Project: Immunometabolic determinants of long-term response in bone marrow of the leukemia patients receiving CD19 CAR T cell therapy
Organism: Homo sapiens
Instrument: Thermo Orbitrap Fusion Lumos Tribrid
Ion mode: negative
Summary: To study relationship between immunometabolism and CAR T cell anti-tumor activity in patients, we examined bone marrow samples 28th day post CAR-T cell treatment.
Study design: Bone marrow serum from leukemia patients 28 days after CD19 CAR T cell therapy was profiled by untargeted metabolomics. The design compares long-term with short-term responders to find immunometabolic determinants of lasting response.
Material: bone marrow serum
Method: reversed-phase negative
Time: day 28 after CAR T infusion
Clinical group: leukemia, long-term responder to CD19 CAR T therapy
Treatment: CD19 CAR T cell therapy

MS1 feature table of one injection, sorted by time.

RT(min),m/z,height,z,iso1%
12.39,277.0102,2.5e5,-,-
12.39,553.0323,2.4e5,-,-
12.43,286.9761,7.6e5,-,-
12.43,605.4068,4.1e5,-,-
12.46,310.9774,6.1e5,-,-
12.46,356.9792,3.8e5,-,-
12.46,531.0468,3.6e5,-,-
12.46,831.5957,3.3e5,-,-
12.46,417.0367,3.3e5,-,-
12.46,611.0142,3.3e5,-,-
12.46,159.0663,2.7e5,-,-
12.46,157.0506,2.7e5,-,-
12.47,561.3800,3.6e5,-,-
12.47,647.0513,3.5e5,-,-
12.47,575.0539,3.1e5,-,-
12.47,515.0337,3.1e5,-,-
12.47,215.0924,2.7e5,-,-
12.48,489.0374,3.4e5,-,-
12.48,854.5917,3.3e5,-,-
12.48,591.0492,2.4e5,-,-
12.49,536.9998,3.6e5,-,-
12.49,523.0403,3.2e5,-,-
12.49,334.9773,3.0e5,-,-
12.49,216.9894,2.4e5,-,-
12.51,498.9839,3.2e5,-,-
12.52,404.9807,5.9e5,-,-
12.52,641.0460,3.5e5,-,-
12.52,631.0422,3.0e5,-,-
12.53,415.0023,1.1e6,-,-
12.53,372.9743,3.5e5,-,-
12.53,131.0350,3.0e5,-,-
12.53,307.0192,2.8e5,-,-
12.56,465.4317,4.3e5,-,-
12.56,369.0354,3.5e5,-,-
12.56,331.0207,3.2e5,-,-
12.57,350.9889,9.2e5,-,-
12.57,340.9848,6.9e5,-,-
12.57,687.0315,4.6e5,-,-
12.57,571.0414,4.5e5,-,-
12.57,461.0434,3.2e5,-,-
12.58,579.4399,7.2e5,-,-
12.58,581.5265,4.8e5,-,-
12.58,621.0390,4.1e5,-,-
12.58,443.0336,3.1e5,-,-
12.59,553.0318,3.8e5,-,-
12.60,566.9900,3.2e5,-,-
12.61,370.9779,4.6e5,-,-
12.62,591.0489,3.2e5,-,-
12.64,575.0353,3.4e5,-,-
12.65,506.0144,3.6e5,-,-
12.66,447.0088,1.1e6,-,-
12.66,364.9854,6.5e5,-,-
12.66,625.0503,4.5e5,-,-
12.66,719.0371,4.1e5,-,-
12.66,641.0464,3.5e5,-,-
12.66,216.9895,3.0e5,-,-
12.67,380.9979,1.1e6,-,-
12.67,497.0057,1.1e6,-,-
12.67,525.0187,1.1e6,-,-
12.67,437.0049,1.0e6,-,-
12.67,394.9953,9.7e5,-,-
12.67,392.9983,9.7e5,-,-
12.67,348.9917,9.3e5,-,-
12.67,593.0446,8.2e5,-,-
12.67,410.9898,7.8e5,-,-
12.67,362.9888,7.7e5,-,-
12.67,388.9860,6.1e5,-,-
12.67,394.9772,5.6e5,-,-
12.67,691.0428,5.5e5,-,-
12.67,366.9829,5.4e5,-,-
12.67,464.9808,4.7e5,-,-
12.67,681.0385,4.4e5,-,-
12.67,320.9791,3.9e5,-,-
12.67,534.9842,3.7e5,-,-
12.67,544.9876,3.7e5,-,-
12.67,306.9824,3.6e5,-,-
12.67,428.9809,3.6e5,-,-
12.68,372.9913,9.1e5,-,-
12.68,425.0053,9.1e5,-,-
12.68,402.9841,8.8e5,-,-
12.68,503.0340,3.9e5,-,-
12.69,454.9959,8.1e5,-,-
12.69,263.0121,3.4e5,-,-
12.69,608.9999,3.2e5,-,-
12.70,461.0060,1.2e6,-,-
12.70,575.0159,1.0e6,-,-
12.70,476.9998,9.2e5,-,-
12.70,398.9896,8.0e5,-,-
12.70,360.9917,7.1e5,-,-
12.70,400.9867,7.0e5,-,-
12.70,375.1846,4.9e5,-,-
12.70,417.1956,4.9e5,-,-
12.70,142.9926,4.8e5,-,-
12.70,298.1564,3.8e5,-,-
12.70,516.0182,3.0e5,-,-
12.71,428.9993,1.1e6,-,-
12.71,436.9869,1.0e6,-,-
12.71,567.0283,1.0e6,-,-
12.71,457.0115,9.1e5,-,-
12.71,404.9987,8.6e5,-,-
